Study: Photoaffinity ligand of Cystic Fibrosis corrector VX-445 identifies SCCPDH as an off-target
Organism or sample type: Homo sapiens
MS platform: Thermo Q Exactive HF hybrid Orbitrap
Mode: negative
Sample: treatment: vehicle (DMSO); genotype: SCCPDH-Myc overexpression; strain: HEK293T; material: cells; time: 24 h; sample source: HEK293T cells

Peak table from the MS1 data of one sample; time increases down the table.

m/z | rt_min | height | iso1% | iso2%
146.938 | 8.32 | 4.1e4 | - | -
168.990 | 8.32 | 3.5e4 | - | -
204.033 | 8.32 | 3.4e4 | - | -
141.019 | 8.32 | 3.3e4 | - | -
111.008 | 8.32 | 3.0e4 | - | -
405.017 | 8.32 | 2.9e4 | - | -
136.964 | 8.32 | 2.3e4 | - | -
302.052 | 8.33 | 1.3e5 | 13 | -
175.072 | 8.33 | 9.7e4 | - | -
278.981 | 8.33 | 9.0e4 | - | -
572.258 | 8.33 | 8.7e4 | - | -
527.123 | 8.33 | 6.9e4 | - | -
675.123 | 8.33 | 6.7e4 | 31 | -
125.024 | 8.33 | 6.1e4 | - | -
242.052 | 8.33 | 5.5e4 | - | -
252.994 | 8.33 | 5.4e4 | - | -
102.056 | 8.33 | 5.0e4 | - | -
96.960 | 8.33 | 3.3e4 | - | -
78.959 | 8.33 | 2.6e5 | - | -
347.053 | 8.33 | 1.3e5 | - | -
277.033 | 8.33 | 1.1e5 | - | -
652.212 | 8.33 | 5.3e4 | - | -
110.984 | 8.33 | 4.8e4 | - | -
211.006 | 8.33 | 4.6e4 | - | -
697.105 | 8.33 | 3.8e4 | - | -
134.017 | 8.33 | 3.7e4 | - | -
160.043 | 8.33 | 2.8e4 | - | -
99.009 | 8.33 | 2.7e4 | - | -
159.077 | 8.33 | 2.6e4 | - | -
86.516 | 8.33 | 2.4e4 | - | -
135.029 | 8.33 | 9.3e4 | - | -
193.035 | 8.33 | 5.6e4 | - | -
204.070 | 8.33 | 5.2e4 | - | -
86.516 | 8.33 | 4.6e4 | - | -
247.093 | 8.33 | 3.7e4 | - | -
192.023 | 8.33 | 3.0e4 | - | -
146.987 | 8.33 | 3.0e4 | - | -
278.993 | 8.33 | 2.7e4 | - | -
311.000 | 8.33 | 2.5e4 | - | -
111.008 | 8.33 | 2.4e4 | - | -
96.969 | 8.34 | 2.3e5 | - | -
229.011 | 8.34 | 2.0e5 | - | -
418.183 | 8.34 | 1.5e5 | 19 | -
308.099 | 8.34 | 8.8e4 | - | -
117.928 | 8.34 | 5.9e4 | - | -
273.979 | 8.34 | 4.3e4 | - | -
185.056 | 8.34 | 4.3e4 | - | -
391.001 | 8.34 | 2.7e4 | - | -
412.031 | 8.34 | 2.6e4 | - | -
229.083 | 8.34 | 9.0e4 | - | -
424.032 | 8.34 | 4.6e4 | - | -
145.061 | 8.34 | 3.3e4 | - | -
466.014 | 8.34 | 3.2e4 | - | -
101.024 | 8.34 | 3.0e4 | - | -
138.984 | 8.35 | 2.0e5 | - | -
174.955 | 8.35 | 1.4e5 | - | -
715.102 | 8.35 | 9.2e4 | 21 | -
261.003 | 8.35 | 4.1e4 | - | -
220.988 | 8.35 | 4.1e4 | - | -
616.151 | 8.35 | 2.8e4 | - | -
476.014 | 8.35 | 2.6e4 | - | -
343.126 | 8.35 | 2.3e4 | - | -
161.045 | 8.35 | 2.0e5 | 10 | -
275.089 | 8.35 | 2.0e5 | - | -
445.981 | 8.35 | 1.4e5 | 14 | -
114.055 | 8.35 | 9.3e4 | - | -
518.070 | 8.35 | 8.3e4 | - | -
694.124 | 8.35 | 5.4e4 | - | -
201.135 | 8.35 | 4.0e4 | - | -
114.933 | 8.35 | 4.0e4 | - | -
232.932 | 8.35 | 2.7e4 | - | -
217.013 | 8.35 | 2.6e4 | - | -
229.012 | 8.36 | 2.1e5 | 7 | -
444.033 | 8.36 | 8.1e4 | - | -
299.016 | 8.36 | 3.4e4 | - | -
550.131 | 8.36 | 3.1e4 | - | -
249.019 | 8.36 | 2.4e4 | - | -
414.043 | 8.36 | 1.9e5 | 12 | -
293.081 | 8.36 | 1.4e5 | 11 | -
688.173 | 8.36 | 3.4e4 | 25 | -
91.030 | 8.36 | 2.5e4 | - | -
128.996 | 8.36 | 2.4e4 | - | -
693.120 | 8.36 | 2.4e5 | - | -
216.099 | 8.36 | 3.8e4 | - | -
233.078 | 8.37 | 1.0e5 | - | -
482.031 | 8.38 | 3.5e4 | - | -
670.093 | 8.39 | 9.6e4 | - | -
630.114 | 8.39 | 2.3e4 | - | -
112.985 | 8.40 | 2.6e5 | - | -
387.115 | 8.41 | 3.8e4 | 14 | -
324.032 | 8.42 | 1.6e5 | - | -
422.954 | 8.42 | 5.6e4 | 16 | -
692.075 | 8.42 | 3.2e4 | - | -
168.042 | 8.43 | 7.7e4 | - | -
647.066 | 8.43 | 5.8e4 | 24 | -
325.033 | 8.43 | 2.9e4 | - | -
391.016 | 8.44 | 4.7e4 | - | -
236.023 | 8.46 | 1.0e5 | 8 | 6
88.040 | 8.46 | 7.8e4 | - | -
112.985 | 8.48 | 2.5e5 | - | -
91.030 | 8.49 | 2.4e4 | - | -
228.064 | 8.50 | 2.0e5 | 7 | -
168.042 | 8.50 | 1.4e5 | - | -
337.056 | 8.50 | 6.5e4 | 11 | -
189.051 | 8.51 | 2.3e5 | 6 | 3
216.928 | 8.52 | 8.2e4 | - | -
134.864 | 8.52 | 2.7e4 | - | -
421.006 | 8.53 | 1.6e5 | 9 | -
444.033 | 8.53 | 6.7e4 | - | -
336.888 | 8.53 | 2.9e4 | - | -
132.867 | 8.54 | 5.2e4 | - | -
573.967 | 8.55 | 6.1e4 | - | -
378.013 | 8.55 | 2.6e4 | - | -
168.042 | 8.56 | 1.1e5 | - | -
138.984 | 8.56 | 6.4e4 | - | -
671.945 | 8.57 | 3.3e4 | - | -
475.990 | 8.57 | 6.1e4 | - | -
164.956 | 8.58 | 5.8e4 | - | -
684.832 | 8.58 | 3.4e4 | - | -
178.884 | 8.59 | 1.1e5 | - | -
196.950 | 8.59 | 5.3e4 | - | -
706.815 | 8.59 | 5.3e4 | - | -
444.820 | 8.59 | 4.4e4 | - | -
804.792 | 8.59 | 3.8e4 | - | -
80.963 | 8.59 | 3.7e4 | - | -
178.940 | 8.59 | 2.6e4 | - | -
294.871 | 8.59 | 2.6e4 | - | -
314.906 | 8.59 | 1.8e5 | - | -
106.040 | 8.59 | 5.7e4 | - | -
280.036 | 8.59 | 5.0e4 | - | -
610.801 | 8.59 | 2.3e4 | - | -
158.925 | 8.60 | 2.6e5 | - | -
488.877 | 8.60 | 2.0e5 | - | -
133.013 | 8.60 | 1.7e5 | - | -
586.855 | 8.60 | 8.8e4 | - | -
197.894 | 8.60 | 4.3e4 | 15 | -
542.797 | 8.60 | 2.7e4 | - | -
294.928 | 8.60 | 4.0e4 | - | -
512.823 | 8.60 | 3.6e4 | - | -
510.859 | 8.61 | 1.5e5 | - | -
216.928 | 8.61 | 1.1e5 | - | -
268.983 | 8.61 | 3.3e4 | - | -
261.073 | 8.61 | 1.7e5 | 10 | -
608.837 | 8.61 | 7.5e4 | - | -
142.974 | 8.61 | 2.7e4 | - | -
755.803 | 8.61 | 2.3e4 | - | -
259.022 | 8.62 | 6.5e4 | - | -
198.917 | 8.63 | 3.1e4 | - | -
624.801 | 8.63 | 2.5e4 | - | -
133.013 | 8.63 | 2.0e5 | - | -
356.999 | 8.63 | 3.5e4 | - | -
728.797 | 8.63 | 2.8e4 | - | -
229.012 | 8.64 | 8.9e4 | - | -
630.819 | 8.64 | 4.3e4 | - | -
112.985 | 8.65 | 1.7e5 | - | -
542.994 | 8.67 | 4.7e4 | - | -
406.076 | 8.67 | 2.6e4 | - | -
445.017 | 8.67 | 1.8e5 | 13 | -
133.013 | 8.68 | 2.0e5 | - | -
112.985 | 8.68 | 1.7e5 | - | -
532.841 | 8.68 | 5.2e4 | - | -
128.035 | 8.69 | 7.1e4 | - | -
411.021 | 8.71 | 1.9e5 | 9 | -
88.040 | 8.71 | 2.6e4 | - | -
133.013 | 8.71 | 2.1e5 | - | -
434.864 | 8.71 | 3.8e4 | - | -
106.040 | 8.73 | 7.9e4 | - | -
138.984 | 8.73 | 5.6e4 | - | -
133.013 | 8.74 | 2.3e5 | - | -
152.002 | 8.74 | 3.8e4 | - | -
275.089 | 8.75 | 4.5e4 | - | -
326.989 | 8.77 | 6.9e4 | - | -
211.001 | 8.77 | 3.9e4 | - | -
229.012 | 8.78 | 2.1e5 | 6 | -
174.955 | 8.79 | 1.1e5 | - | -
133.014 | 8.80 | 2.3e5 | - | -
219.062 | 8.82 | 5.5e4 | - | -
100.933 | 8.82 | 6.3e4 | - | -
246.073 | 8.86 | 6.1e4 | - | -
336.888 | 8.89 | 3.9e4 | - | -
426.013 | 8.90 | 3.8e4 | - | -
191.019 | 8.91 | 1.5e5 | - | -
321.130 | 8.92 | 1.1e5 | 15 | -
419.108 | 8.92 | 3.9e4 | 15 | -
253.050 | 8.92 | 3.0e4 | - | -
112.985 | 8.93 | 2.2e5 | - | -
273.038 | 8.94 | 5.9e4 | - | -
187.120 | 8.94 | 2.5e4 | - | -
174.040 | 8.96 | 7.6e4 | - | -
398.026 | 8.97 | 9.3e4 | - | -
191.067 | 8.97 | 2.8e4 | - | -
406.095 | 9.04 | 2.4e4 | 33 | -
405.092 | 9.05 | 2.0e5 | - | -
191.019 | 9.07 | 2.1e5 | - | -
191.019 | 9.10 | 2.4e5 | - | -
274.021 | 9.10 | 2.8e4 | - | -
93.046 | 9.11 | 3.8e4 | - | -
91.030 | 9.11 | 2.8e4 | - | -
252.039 | 9.11 | 5.9e4 | 8 | -
391.040 | 9.11 | 2.9e4 | - | -
467.035 | 9.12 | 3.1e4 | - | -
489.017 | 9.12 | 2.6e4 | - | -
210.028 | 9.13 | 3.9e4 | - | -
271.082 | 9.13 | 2.9e4 | - | -
131.082 | 9.14 | 1.7e5 | - | -
155.065 | 9.14 | 7.5e4 | - | -
229.046 | 9.16 | 4.7e4 | - | -
247.057 | 9.17 | 1.4e5 | 8 | -
280.104 | 9.18 | 3.6e4 | - | -
450.173 | 9.19 | 7.1e4 | 22 | -
231.027 | 9.19 | 5.3e4 | - | -
112.985 | 9.21 | 2.0e5 | - | -
357.000 | 9.25 | 1.1e5 | - | -
322.045 | 9.25 | 2.4e5 | - | -
420.022 | 9.25 | 5.5e4 | - | -
231.931 | 9.26 | 1.3e5 | - | -
278.993 | 9.26 | 2.9e4 | - | -
241.012 | 9.27 | 1.5e5 | 7 | -
323.048 | 9.27 | 2.6e4 | - | -
460.028 | 9.27 | 6.8e4 | - | -
338.989 | 9.27 | 3.3e4 | - | -
145.098 | 9.29 | 2.0e5 | - | -
482.010 | 9.29 | 2.5e4 | - | -
422.088 | 9.30 | 8.9e4 | - | -
174.956 | 9.31 | 1.5e5 | - | -
116.928 | 9.32 | 1.8e5 | - | -
363.035 | 9.32 | 3.1e4 | - | -
176.935 | 9.32 | 1.0e5 | - | -
116.928 | 9.33 | 2.0e5 | - | -
134.864 | 9.34 | 3.1e4 | - | -
117.928 | 9.34 | 2.5e4 | - | -
112.985 | 9.34 | 2.1e5 | - | -
115.003 | 9.34 | 4.0e4 | - | -
135.029 | 9.34 | 3.7e4 | - | -
378.981 | 9.34 | 3.0e4 | - | -
476.958 | 9.34 | 2.5e4 | - | -
132.029 | 9.35 | 4.9e4 | - | -
213.085 | 9.35 | 3.4e4 | - | -
392.013 | 9.38 | 3.7e4 | - | -
489.990 | 9.38 | 2.6e4 | - | -
266.088 | 9.38 | 2.3e4 | - | -
171.006 | 9.39 | 1.5e5 | 4 | 5
225.099 | 9.39 | 5.1e4 | - | -
273.058 | 9.39 | 9.7e4 | - | -
294.036 | 9.39 | 2.5e4 | - | -
370.031 | 9.40 | 2.9e4 | - | -
336.051 | 9.40 | 2.5e4 | - | -
112.985 | 9.41 | 2.1e5 | - | -
116.025 | 9.42 | 2.6e4 | - | -
174.955 | 9.42 | 1.6e5 | - | -
131.082 | 9.42 | 5.5e4 | - | -
371.015 | 9.44 | 5.3e4 | 12 | -
187.941 | 9.46 | 3.6e4 | - | -
260.026 | 9.46 | 3.5e4 | - | -
334.126 | 9.47 | 3.3e4 | - | -
174.955 | 9.48 | 1.7e5 | - | -
220.988 | 9.49 | 2.4e4 | - | -
258.038 | 9.51 | 2.5e5 | 7 | -
408.163 | 9.57 | 2.5e4 | - | -
601.140 | 9.58 | 2.4e4 | 20 | -
174.956 | 9.59 | 1.7e5 | - | -
194.946 | 9.60 | 1.5e5 | - | -
549.168 | 9.60 | 5.7e4 | 21 | -
784.152 | 9.60 | 3.4e4 | 36 | -
191.019 | 9.61 | 1.9e5 | - | -
289.033 | 9.64 | 1.5e5 | - | -
387.010 | 9.64 | 3.6e4 | - | -
191.019 | 9.66 | 1.7e5 | - | -
112.985 | 9.69 | 2.1e5 | - | -
132.867 | 9.70 | 5.2e4 | - | -
228.028 | 9.71 | 3.3e4 | - | -
112.985 | 9.73 | 2.1e5 | - | -
191.019 | 9.73 | 2.0e5 | - | -
343.091 | 9.74 | 5.1e4 | 12 | -
133.013 | 9.76 | 1.4e5 | - | -
116.928 | 9.76 | 1.4e5 | - | -
93.009 | 9.77 | 2.7e4 | - | -
342.088 | 9.78 | 2.1e5 | - | -
134.046 | 9.78 | 1.2e5 | 7 | -
112.985 | 9.78 | 2.2e5 | - | -
133.013 | 9.82 | 1.3e5 | - | -
382.551 | 9.85 | 2.4e4 | - | -
275.125 | 9.87 | 2.1e5 | 15 | -
373.102 | 9.88 | 4.0e4 | 14 | -
261.109 | 9.92 | 7.6e4 | 12 | -
449.153 | 9.92 | 5.2e4 | 18 | -
174.955 | 9.93 | 2.2e5 | - | -
354.061 | 9.93 | 1.3e5 | 13 | 5
858.058 | 9.95 | 3.6e4 | - | -
475.091 | 9.96 | 3.9e4 | - | -
112.936 | 9.96 | 1.9e5 | - | -
711.092 | 9.96 | 4.7e4 | 53 | -
993.659 | 9.96 | 2.9e4 | - | -
662.605 | 9.97 | 4.5e4 | - | -
73.569 | 9.97 | 7.4e4 | - | -
760.081 | 9.98 | 2.3e5 | 24 | -
112.936 | 9.98 | 2.0e5 | - | -
730.091 | 9.98 | 4.8e4 | 29 | -
782.063 | 9.98 | 4.2e4 | - | -
994.160 | 9.98 | 2.3e4 | - | -
106.040 | 9.98 | 5.7e4 | - | -
112.937 | 10.00 | 1.8e5 | - | -
290.968 | 10.01 | 2.6e4 | - | -
133.013 | 10.01 | 1.5e5 | - | -
884.172 | 10.01 | 7.1e4 | 31 | 12
319.043 | 10.02 | 7.4e4 | - | -
111.008 | 10.02 | 3.0e4 | - | -
222.063 | 10.03 | 2.3e5 | 10 | 4
133.013 | 10.03 | 1.6e5 | - | -
90.010 | 10.03 | 6.0e4 | - | -
134.027 | 10.03 | 3.2e4 | - | -
223.056 | 10.03 | 1.3e5 | 8 | -
443.128 | 10.04 | 3.0e4 | - | -
481.090 | 10.04 | 4.0e4 | - | -
356.999 | 10.06 | 7.3e4 | 11 | -
243.042 | 10.06 | 7.1e4 | - | -
341.019 | 10.06 | 4.5e4 | - | -
399.046 | 10.07 | 3.0e4 | - | -
111.008 | 10.08 | 3.1e4 | - | -
134.046 | 10.08 | 9.4e4 | - | -
116.928 | 10.09 | 1.1e5 | - | -
174.955 | 10.10 | 2.3e5 | - | -
112.985 | 10.12 | 2.1e5 | 3 | -
133.013 | 10.12 | 9.9e4 | - | -
134.864 | 10.17 | 2.4e4 | - | -
116.928 | 10.18 | 1.3e5 | - | -
533.106 | 10.19 | 4.4e4 | - | -
314.906 | 10.19 | 3.8e4 | - | -
216.928 | 10.20 | 5.5e4 | - | -
412.882 | 10.20 | 2.4e4 | - | -
164.956 | 10.21 | 4.1e4 | - | -
91.030 | 10.21 | 2.9e4 | - | -
338.067 | 10.22 | 2.9e4 | - | -
174.956 | 10.23 | 2.4e5 | - | -
132.867 | 10.23 | 4.9e4 | - | -
91.030 | 10.23 | 2.9e4 | - | -
95.025 | 10.24 | 3.3e4 | - | -
445.053 | 10.25 | 3.2e4 | 16 | -
558.065 | 10.28 | 1.7e5 | 16 | 5
96.960 | 10.28 | 1.0e5 | - | -
174.956 | 10.30 | 2.4e5 | - | -
232.932 | 10.30 | 2.3e4 | - | -
112.985 | 10.32 | 1.7e5 | - | -
116.928 | 10.32 | 1.4e5 | - | -
89.024 | 10.33 | 2.5e5 | - | -
115.920 | 10.33 | 3.7e4 | - | -
132.980 | 10.34 | 7.3e4 | - | -
278.925 | 10.34 | 5.4e4 | - | -
174.956 | 10.34 | 2.5e5 | - | -
392.905 | 10.34 | 2.4e4 | 40 | 39
226.966 | 10.35 | 4.6e4 | - | -
175.968 | 10.35 | 3.5e4 | - | -
289.949 | 10.35 | 6.3e4 | 22 | 28
235.926 | 10.35 | 5.3e4 | - | -
262.930 | 10.35 | 4.6e4 | 24 | 57
304.909 | 10.35 | 3.0e4 | - | -
192.939 | 10.35 | 2.8e4 | - | -
502.917 | 10.35 | 2.5e4 | 43 | -
164.934 | 10.35 | 1.6e5 | - | -
501.921 | 10.36 | 2.8e4 | - | -
742.801 | 10.36 | 2.3e4 | 47 | -
164.944 | 10.36 | 1.0e5 | - | -
99.926 | 10.36 | 2.5e4 | - | -
116.928 | 10.37 | 1.8e5 | - | -
98.956 | 10.37 | 1.1e5 | - | -
165.935 | 10.37 | 3.2e4 | - | -
174.955 | 10.37 | 2.6e5 | - | -
210.940 | 10.37 | 1.3e5 | - | -
132.980 | 10.37 | 1.2e5 | - | -
173.926 | 10.37 | 6.2e4 | - | -
500.920 | 10.37 | 4.5e4 | - | -
194.927 | 10.37 | 2.9e4 | - | -
386.939 | 10.38 | 1.8e5 | 39 | 41
288.937 | 10.38 | 4.4e4 | - | -
131.984 | 10.38 | 1.2e5 | - | -
148.949 | 10.38 | 4.0e4 | - | -
116.928 | 10.39 | 1.9e5 | - | -
210.950 | 10.39 | 1.1e5 | 14 | -
86.994 | 10.39 | 5.4e4 | - | -
618.061 | 10.39 | 3.6e4 | - | -
100.933 | 10.39 | 1.1e5 | - | -
393.511 | 10.39 | 5.2e4 | 48 | -
430.477 | 10.39 | 2.5e4 | - | -
677.029 | 10.39 | 3.4e4 | - | -
129.936 | 10.39 | 3.3e4 | - | -
120.954 | 10.39 | 3.2e4 | - | -
427.499 | 10.39 | 2.8e4 | 36 | -
232.922 | 10.39 | 2.6e4 | - | -
393.897 | 10.39 | 2.4e4 | - | -
210.940 | 10.40 | 2.4e5 | 11 | 15
336.521 | 10.40 | 1.5e5 | - | -
136.939 | 10.40 | 1.0e5 | - | -
102.988 | 10.40 | 6.1e4 | - | -
370.508 | 10.40 | 6.1e4 | 35 | -
120.944 | 10.40 | 5.5e4 | - | -
788.031 | 10.40 | 4.5e4 | 63 | 55
144.923 | 10.40 | 3.9e4 | - | -
404.496 | 10.40 | 3.9e4 | 73 | -
506.876 | 10.40 | 2.5e4 | - | -
134.046 | 10.40 | 7.7e4 | - | -
